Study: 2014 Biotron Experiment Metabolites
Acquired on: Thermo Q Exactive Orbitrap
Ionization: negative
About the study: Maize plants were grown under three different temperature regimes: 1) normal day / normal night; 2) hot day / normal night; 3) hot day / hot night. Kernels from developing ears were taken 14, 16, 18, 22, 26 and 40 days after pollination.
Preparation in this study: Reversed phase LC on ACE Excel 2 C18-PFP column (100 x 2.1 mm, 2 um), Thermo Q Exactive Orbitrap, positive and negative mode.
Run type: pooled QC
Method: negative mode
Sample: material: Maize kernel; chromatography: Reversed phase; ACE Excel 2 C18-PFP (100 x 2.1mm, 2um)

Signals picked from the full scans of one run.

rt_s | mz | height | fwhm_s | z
605 | 246.886 | 2.4e4 | 22 | -
605 | 78.958 | 2.8e4 | 23 | -
606 | 91.013 | 5.3e4 | 8 | -
606 | 239.092 | 3.1e4 | 5 | -
606 | 112.960 | 2.2e4 | 4 | -
606 | 129.936 | 1.5e4 | 11 | -
606 | 241.108 | 4.5e4 | 5 | -
606 | 195.103 | 2.6e4 | 6 | -
606 | 150.002 | 2.1e4 | 6 | -
606 | 139.004 | 1.9e4 | 12 | -
607 | 296.981 | 2.2e4 | 22 | -
607 | 89.024 | 1.2e5 | 45 | -
607 | 420.906 | 5.0e4 | 205 | -
607 | 205.012 | 2.4e4 | 9 | -
607 | 244.897 | 1.6e4 | 4 | -
608 | 137.024 | 1.0e5 | 9 | -
608 | 113.011 | 2.0e4 | 10 | -
608 | 112.961 | 1.6e4 | 3 | -
609 | 228.160 | 1.7e5 | 4 | 1
609 | 75.008 | 6.5e4 | 2 | -
609 | 211.097 | 2.2e4 | 5 | -
609 | 173.118 | 2.7e4 | 6 | -
609 | 296.147 | 2.5e4 | 4 | -
610 | 146.961 | 1.6e5 | 5 | -
610 | 93.007 | 1.2e5 | 92 | -
610 | 347.244 | 3.5e4 | 5 | -
610 | 112.954 | 5.0e4 | 12 | -
610 | 249.023 | 4.2e4 | 4 | -
610 | 113.010 | 2.4e4 | 3 | -
610 | 123.020 | 2.1e4 | 3 | -
610 | 92.974 | 1.6e4 | 9 | -
610 | 91.022 | 1.6e4 | 6 | -
611 | 219.893 | 2.3e4 | 3 | -
611 | 352.919 | 1.7e4 | 5 | -
611 | 140.986 | 7.6e4 | 6 | -
612 | 112.960 | 2.2e4 | 3 | -
612 | 410.999 | 1.7e4 | 4 | -
612 | 267.087 | 2.1e4 | 4 | -
612 | 75.008 | 6.7e4 | 6 | -
612 | 294.953 | 4.1e4 | 166 | -
613 | 295.985 | 4.5e4 | 8 | -
613 | 220.965 | 1.9e4 | 4 | -
613 | 449.276 | 1.8e4 | 7 | -
614 | 362.969 | 2.9e4 | 7 | -
615 | 193.907 | 2.2e4 | 2 | -
615 | 132.992 | 1.6e4 | 4 | -
615 | 257.139 | 1.5e4 | 5 | -
615 | 113.018 | 4.8e4 | 4 | -
616 | 146.961 | 1.6e5 | 38 | -
616 | 75.008 | 7.1e4 | 15 | -
616 | 119.025 | 1.7e4 | 5 | -
616 | 384.861 | 1.6e4 | 7 | -
616 | 170.944 | 1.2e5 | 220 | -
616 | 296.890 | 1.5e4 | 2 | -
617 | 112.960 | 2.5e4 | 4 | -
617 | 322.904 | 1.8e4 | 11 | -
617 | 225.061 | 1.5e4 | 3 | -
618 | 239.092 | 7.4e4 | 6 | 1
618 | 155.071 | 5.1e4 | 7 | -
618 | 140.986 | 7.5e4 | 5 | -
618 | 117.046 | 1.9e4 | 21 | -
619 | 389.181 | 1.6e4 | 5 | -
620 | 207.103 | 1.6e4 | 3 | -
620 | 93.007 | 1.1e5 | 7 | -
620 | 176.960 | 7.0e4 | 334 | -
620 | 90.981 | 3.5e4 | 40 | -
620 | 225.113 | 3.1e4 | 6 | -
621 | 113.011 | 2.4e4 | 8 | -
621 | 91.022 | 1.8e4 | 8 | -
621 | 181.087 | 3.6e4 | 4 | -
621 | 160.106 | 1.5e4 | 4 | -
621 | 119.947 | 1.5e4 | 3 | -
621 | 140.986 | 7.3e4 | 2 | -
621 | 347.244 | 3.5e4 | 4 | -
621 | 362.941 | 1.7e4 | 24 | -
622 | 343.212 | 1.7e4 | 4 | -
622 | 146.923 | 5.1e4 | 60 | -
622 | 118.927 | 2.9e4 | 87 | -
623 | 213.113 | 3.9e4 | 5 | -
623 | 227.090 | 4.1e4 | 6 | -
623 | 174.981 | 1.9e4 | 4 | -
623 | 510.881 | 1.7e4 | 7 | -
623 | 136.932 | 1.5e4 | 5 | -
623 | 125.024 | 1.9e4 | 8 | -
624 | 159.103 | 1.4e5 | 8 | -
624 | 113.017 | 4.5e4 | 5 | -
624 | 264.012 | 3.7e4 | 9 | -
624 | 193.087 | 2.7e4 | 5 | -
624 | 171.066 | 1.8e4 | 5 | -
624 | 261.074 | 1.5e4 | 3 | -
625 | 140.986 | 7.2e4 | 1 | -
625 | 112.973 | 7.0e4 | 12 | -
625 | 159.979 | 3.1e4 | 195 | -
625 | 112.960 | 2.0e4 | 5 | -
625 | 193.907 | 1.6e4 | 10 | -
625 | 218.067 | 1.5e4 | 2 | -
626 | 87.008 | 1.6e5 | 4 | -
626 | 314.924 | 1.8e4 | 17 | -
626 | 193.100 | 1.7e4 | 5 | -
626 | 157.050 | 1.6e4 | 4 | -
627 | 112.955 | 3.7e4 | 6 | -
627 | 260.916 | 3.0e4 | 106 | -
627 | 112.961 | 2.4e4 | 2 | -
628 | 140.986 | 7.8e4 | 4 | -
628 | 362.941 | 1.7e4 | 4 | -
628 | 343.212 | 1.5e4 | 11 | -
628 | 138.988 | 1.5e4 | 3 | -
629 | 181.976 | 8.8e4 | 513 | -
629 | 113.011 | 2.4e4 | 15 | -
629 | 112.967 | 2.0e4 | 6 | -
629 | 91.022 | 1.6e4 | 6 | -
630 | 167.071 | 2.3e4 | 5 | -
630 | 379.010 | 2.1e4 | 5 | -
630 | 119.025 | 1.7e4 | 2 | -
630 | 372.238 | 1.5e4 | 5 | -
630 | 138.020 | 8.9e4 | 22 | -
631 | 91.027 | 1.9e4 | 1 | -
631 | 201.113 | 1.6e4 | 7 | -
632 | 211.097 | 3.6e4 | 6 | -
632 | 123.009 | 1.8e4 | 7 | -
632 | 232.935 | 1.6e4 | 8 | -
632 | 238.932 | 1.8e5 | 496 | -
632 | 119.947 | 1.8e4 | 3 | -
633 | 285.134 | 1.7e4 | 5 | -
633 | 237.110 | 7.1e4 | 4 | 1
633 | 90.993 | 4.3e4 | 3 | -
633 | 305.098 | 2.3e4 | 4 | -
634 | 91.027 | 2.2e4 | 5 | -
634 | 91.013 | 4.6e4 | 2 | -
634 | 72.992 | 1.8e4 | 4 | -
635 | 90.980 | 3.7e4 | 12 | -
635 | 264.934 | 2.0e4 | 12 | -
635 | 262.976 | 2.0e4 | 7 | -
635 | 306.919 | 1.1e5 | 451 | -
635 | 140.986 | 8.1e4 | 8 | -
635 | 75.008 | 6.3e4 | 7 | -
635 | 450.278 | 1.9e4 | 5 | -
635 | 510.881 | 1.5e4 | 4 | -
635 | 227.128 | 1.9e4 | 5 | -
636 | 91.021 | 1.6e4 | 5 | -
636 | 91.022 | 1.5e4 | 4 | -
637 | 301.072 | 5.3e4 | 4 | -
637 | 191.928 | 1.9e4 | 4 | -
638 | 135.020 | 2.1e4 | 10 | -
638 | 397.220 | 1.0e5 | 7 | 1
638 | 114.934 | 4.1e4 | 411 | -
638 | 465.207 | 3.5e4 | 6 | 1
638 | 203.129 | 2.6e4 | 17 | -
638 | 139.004 | 2.2e4 | 5 | -
638 | 153.019 | 1.5e4 | 4 | -
639 | 168.030 | 3.3e4 | 8 | -
639 | 180.079 | 3.3e4 | 5 | -
639 | 112.973 | 7.5e4 | 7 | -
639 | 173.118 | 6.6e4 | 4 | 1
639 | 75.008 | 6.4e4 | 7 | -
639 | 157.087 | 3.2e4 | 11 | -
639 | 112.960 | 2.3e4 | 8 | -
639 | 185.118 | 2.2e4 | 10 | -
640 | 140.986 | 7.6e4 | 3 | -
640 | 241.106 | 2.1e4 | 5 | -
640 | 179.071 | 3.4e4 | 5 | -
640 | 198.041 | 1.6e4 | 6 | -
641 | 333.022 | 1.5e5 | 4 | 1
641 | 243.977 | 1.7e4 | 4 | -
641 | 310.163 | 1.1e5 | 5 | 1
641 | 378.151 | 3.7e4 | 4 | -
641 | 96.009 | 2.2e4 | 19 | -
641 | 151.012 | 1.9e4 | 4 | -
642 | 112.982 | 1.2e5 | 44 | -
642 | 173.082 | 1.6e4 | 5 | -
642 | 449.276 | 7.2e4 | 4 | 1
642 | 91.027 | 3.1e4 | 8 | -
642 | 112.860 | 1.8e4 | 5 | -
642 | 210.041 | 1.8e4 | 5 | -
642 | 96.960 | 1.8e5 | 3 | -
642 | 113.011 | 2.3e4 | 6 | -
642 | 91.022 | 1.7e4 | 6 | -
642 | 91.093 | 1.6e4 | 5 | -
643 | 140.986 | 8.2e4 | 2 | -
643 | 225.113 | 3.6e4 | 5 | -
643 | 145.931 | 1.9e4 | 6 | -
644 | 225.150 | 1.2e5 | 5 | -
644 | 190.991 | 1.8e4 | 15 | -
644 | 129.056 | 1.6e4 | 6 | -
644 | 96.960 | 1.8e5 | 2 | -
645 | 267.087 | 6.8e4 | 5 | 1
645 | 384.861 | 1.5e4 | 3 | -
645 | 75.008 | 6.0e4 | 10 | -
645 | 226.153 | 1.6e4 | 4 | -
646 | 96.960 | 1.8e5 | 4 | -
646 | 140.986 | 8.6e4 | 5 | -
646 | 169.087 | 4.4e4 | 5 | -
646 | 269.139 | 3.4e4 | 5 | -
646 | 228.902 | 2.0e4 | 4 | -
646 | 89.024 | 1.3e5 | 19 | -
648 | 264.881 | 1.5e4 | 5 | -
648 | 141.019 | 2.0e4 | 9 | -
648 | 112.960 | 2.1e4 | 4 | -
648 | 182.946 | 1.5e4 | 2 | -
649 | 146.961 | 1.5e5 | 4 | -
649 | 112.972 | 7.9e4 | 6 | -
649 | 140.986 | 8.1e4 | 1 | -
649 | 248.887 | 2.0e4 | 11 | -
650 | 192.932 | 1.7e4 | 4 | -
650 | 249.110 | 1.7e4 | 4 | -
651 | 126.979 | 9.0e4 | 49 | -
651 | 227.128 | 5.5e4 | 5 | 1
651 | 134.036 | 1.9e4 | 5 | -
651 | 189.931 | 1.7e4 | 10 | -
651 | 316.874 | 1.7e4 | 3 | -
651 | 92.974 | 1.6e4 | 6 | -
651 | 113.017 | 5.0e4 | 14 | -
652 | 87.008 | 1.6e5 | 22 | -
652 | 93.007 | 1.1e5 | 30 | -
652 | 332.922 | 1.6e4 | 4 | -
652 | 140.986 | 9.0e4 | 4 | -
652 | 112.960 | 2.4e4 | 8 | -
652 | 90.985 | 1.6e4 | 10 | -
652 | 96.960 | 1.8e5 | 3 | -
653 | 146.923 | 5.2e4 | 141 | -
654 | 112.954 | 5.4e4 | 22 | -
654 | 129.056 | 1.5e4 | 10 | -
654 | 165.979 | 3.6e4 | 6 | -
655 | 145.931 | 1.8e4 | 2 | -
655 | 90.994 | 4.2e4 | 10 | -
655 | 113.024 | 3.2e4 | 42 | -
655 | 113.010 | 2.3e4 | 5 | -
655 | 244.897 | 1.6e4 | 2 | -
655 | 146.961 | 1.5e5 | 30 | -
655 | 78.958 | 2.9e4 | 41 | -
655 | 91.021 | 1.7e4 | 5 | -
655 | 173.082 | 1.7e4 | 11 | -
656 | 246.886 | 1.8e4 | 4 | -
656 | 362.941 | 1.6e4 | 9 | -
656 | 170.944 | 1.2e5 | 4 | -
656 | 139.015 | 2.3e4 | 64 | -
656 | 376.903 | 2.0e4 | 3 | -
656 | 143.035 | 1.7e4 | 9 | -
656 | 119.947 | 1.5e4 | 6 | -
656 | 182.977 | 3.6e4 | 360 | -
656 | 109.041 | 1.5e4 | 7 | -
657 | 385.938 | 2.4e4 | 41 | -
657 | 191.928 | 2.0e4 | 3 | -
658 | 75.008 | 6.3e4 | 18 | -
658 | 112.860 | 2.0e4 | 13 | -
658 | 396.891 | 1.7e4 | 11 | -
658 | 239.129 | 1.5e4 | 3 | -
658 | 140.986 | 9.3e4 | 7 | -
658 | 129.019 | 3.0e4 | 82 | -
658 | 94.995 | 1.9e4 | 9 | -
658 | 113.005 | 1.6e4 | 5 | -
659 | 89.024 | 1.3e5 | 12 | -
659 | 394.226 | 3.9e4 | 4 | -
659 | 412.967 | 3.0e4 | 6 | -
659 | 112.960 | 2.5e4 | 4 | -
659 | 164.084 | 2.3e4 | 5 | -
659 | 129.936 | 2.0e4 | 8 | -
659 | 90.985 | 1.6e4 | 7 | -
660 | 322.977 | 3.1e4 | 4 | -
660 | 431.228 | 2.9e4 | 5 | 1
660 | 170.944 | 1.1e5 | 2 | -
661 | 87.008 | 1.4e5 | 2 | -
661 | 141.019 | 1.7e4 | 6 | -
661 | 248.919 | 1.5e4 | 5 | -
661 | 309.171 | 4.4e4 | 5 | 1
662 | 193.907 | 2.1e4 | 8 | -
662 | 409.019 | 3.8e4 | 5 | -
662 | 118.927 | 2.4e4 | 6 | -
663 | 257.176 | 1.7e4 | 2 | -
663 | 170.944 | 1.1e5 | 5 | -
663 | 317.951 | 5.3e4 | 401 | -
663 | 113.012 | 2.1e4 | 6 | -
663 | 232.935 | 1.5e4 | 7 | -
664 | 90.985 | 1.8e4 | 6 | -
664 | 370.886 | 1.6e4 | 5 | -
664 | 465.207 | 4.5e4 | 4 | -
665 | 331.239 | 1.5e4 | 4 | -
665 | 172.958 | 1.5e4 | 11 | -
665 | 222.915 | 1.6e4 | 7 | -
666 | 140.986 | 9.2e4 | 4 | -
666 | 207.102 | 3.3e4 | 6 | -
666 | 313.239 | 3.2e4 | 5 | -
666 | 118.927 | 2.8e4 | 5 | -
666 | 190.991 | 2.2e4 | 4 | -
666 | 139.004 | 1.9e4 | 16 | -
666 | 256.920 | 1.9e4 | 2 | -
666 | 94.995 | 1.7e4 | 7 | -
666 | 126.031 | 1.8e4 | 10 | -
667 | 251.126 | 7.4e4 | 5 | 1
667 | 113.011 | 2.7e4 | 3 | -
667 | 319.113 | 2.3e4 | 4 | -
667 | 91.021 | 1.8e4 | 4 | -
667 | 122.976 | 1.5e4 | 6 | -
667 | 170.944 | 1.0e5 | 10 | -
667 | 345.228 | 3.0e4 | 12 | -
667 | 230.147 | 3.1e4 | 5 | -
667 | 243.977 | 1.7e4 | 4 | -
667 | 283.191 | 1.5e4 | 6 | -
668 | 248.900 | 1.5e4 | 7 | -
669 | 218.067 | 1.9e4 | 10 | -
669 | 112.973 | 8.7e4 | 9 | -
669 | 190.991 | 2.0e4 | 4 | -
669 | 394.226 | 4.0e4 | 5 | 1
669 | 194.966 | 1.9e4 | 13 | -
670 | 112.960 | 2.7e4 | 11 | -
670 | 283.041 | 3.7e4 | 5 | -
670 | 324.907 | 1.8e4 | 2 | -
670 | 248.887 | 1.6e4 | 9 | -
671 | 140.986 | 1.0e5 | 12 | -
671 | 533.194 | 1.9e4 | 3 | -
671 | 397.220 | 1.4e5 | 6 | 1
671 | 194.095 | 3.4e4 | 4 | -
671 | 112.960 | 2.8e4 | 4 | -
671 | 449.276 | 5.7e4 | 6 | -
671 | 365.209 | 1.5e4 | 2 | -
672 | 241.144 | 2.3e4 | 8 | -
672 | 112.967 | 2.0e4 | 3 | -
673 | 173.118 | 1.1e5 | 8 | 1
673 | 241.105 | 2.4e4 | 7 | -
673 | 138.860 | 1.6e4 | 2 | -
673 | 264.049 | 2.1e4 | 4 | -
673 | 256.191 | 1.9e4 | 3 | -
673 | 450.278 | 1.7e4 | 5 | -
673 | 315.046 | 4.8e4 | 5 | 1
675 | 181.087 | 7.2e4 | 6 | 1
675 | 248.062 | 3.7e4 | 5 | -
675 | 556.881 | 2.1e4 | 16 | -
675 | 301.202 | 4.3e4 | 6 | 1
675 | 112.961 | 1.7e4 | 1 | -
675 | 453.926 | 1.5e4 | 2 | -
676 | 395.205 | 3.9e4 | 6 | 1
676 | 463.192 | 1.5e4 | 2 | -
676 | 113.011 | 2.6e4 | 6 | -
676 | 165.019 | 1.6e4 | 15 | -
677 | 112.954 | 4.8e4 | 13 | -
677 | 90.981 | 3.1e4 | 13 | -
677 | 219.893 | 1.7e4 | 4 | -
678 | 89.024 | 1.3e5 | 16 | -
678 | 457.067 | 2.6e4 | 7 | -
678 | 214.012 | 1.6e4 | 4 | -
678 | 281.002 | 3.6e4 | 8 | -
678 | 118.927 | 2.3e4 | 11 | -
678 | 253.144 | 2.0e4 | 4 | -
678 | 87.008 | 1.7e5 | 40 | 1
678 | 305.061 | 1.8e4 | 4 | -
679 | 113.018 | 5.4e4 | 23 | -
679 | 211.134 | 3.0e4 | 7 | -
679 | 125.097 | 1.9e4 | 4 | -
679 | 114.990 | 1.7e5 | 420 | -
679 | 170.944 | 1.1e5 | 3 | -
679 | 237.074 | 5.9e4 | 5 | -
680 | 232.985 | 3.1e4 | 14 | -
681 | 190.991 | 1.6e4 | 2 | -
681 | 248.887 | 1.6e4 | 5 | -
681 | 199.134 | 2.6e4 | 13 | -
681 | 113.011 | 2.4e4 | 4 | -
682 | 96.960 | 1.8e5 | 1 | -
682 | 75.008 | 6.4e4 | 20 | -
682 | 98.024 | 5.0e4 | 24 | -
682 | 294.915 | 1.6e4 | 7 | -
682 | 90.985 | 1.6e4 | 3 | -
682 | 157.050 | 1.5e4 | 5 | -
682 | 91.013 | 5.2e4 | 5 | -
682 | 165.092 | 3.2e4 | 4 | -
683 | 170.944 | 1.1e5 | 4 | -
683 | 227.128 | 2.7e4 | 5 | -
683 | 146.961 | 1.3e5 | 2 | -
684 | 217.144 | 3.0e4 | 14 | -
684 | 112.860 | 2.1e4 | 17 | -
684 | 264.072 | 1.8e4 | 2 | -
684 | 146.961 | 1.2e5 | 3 | -
684 | 191.928 | 1.5e4 | 4 | -
685 | 187.134 | 6.9e4 | 5 | 1
685 | 199.097 | 5.9e4 | 5 | -
685 | 112.960 | 2.2e4 | 3 | -
685 | 90.985 | 1.5e4 | 3 | -
686 | 237.113 | 2.5e4 | 5 | -
686 | 255.121 | 2.2e4 | 5 | -
686 | 256.939 | 6.9e4 | 6 | -
686 | 372.973 | 2.3e4 | 5 | -
686 | 192.945 | 2.1e4 | 7 | -
686 | 324.926 | 2.0e4 | 5 | -
687 | 113.016 | 5.1e4 | 5 | -
687 | 251.092 | 2.9e4 | 5 | -
687 | 193.907 | 2.0e4 | 7 | -
687 | 257.175 | 1.8e4 | 4 | -
687 | 258.936 | 4.2e4 | 6 | -
687 | 201.040 | 1.8e4 | 2 | -
687 | 374.254 | 2.4e4 | 6 | -
687 | 296.981 | 1.6e4 | 3 | -
688 | 146.961 | 1.3e5 | 9 | -
688 | 93.007 | 1.1e5 | 11 | -
688 | 152.035 | 2.2e4 | 9 | -
689 | 118.927 | 2.4e4 | 9 | -
689 | 118.030 | 2.3e4 | 14 | -
689 | 120.057 | 1.5e4 | 5 | -
689 | 91.026 | 3.4e4 | 25 | -
689 | 92.928 | 2.4e4 | 13 | -
689 | 239.129 | 1.7e4 | 6 | -
689 | 170.944 | 1.1e5 | 7 | -
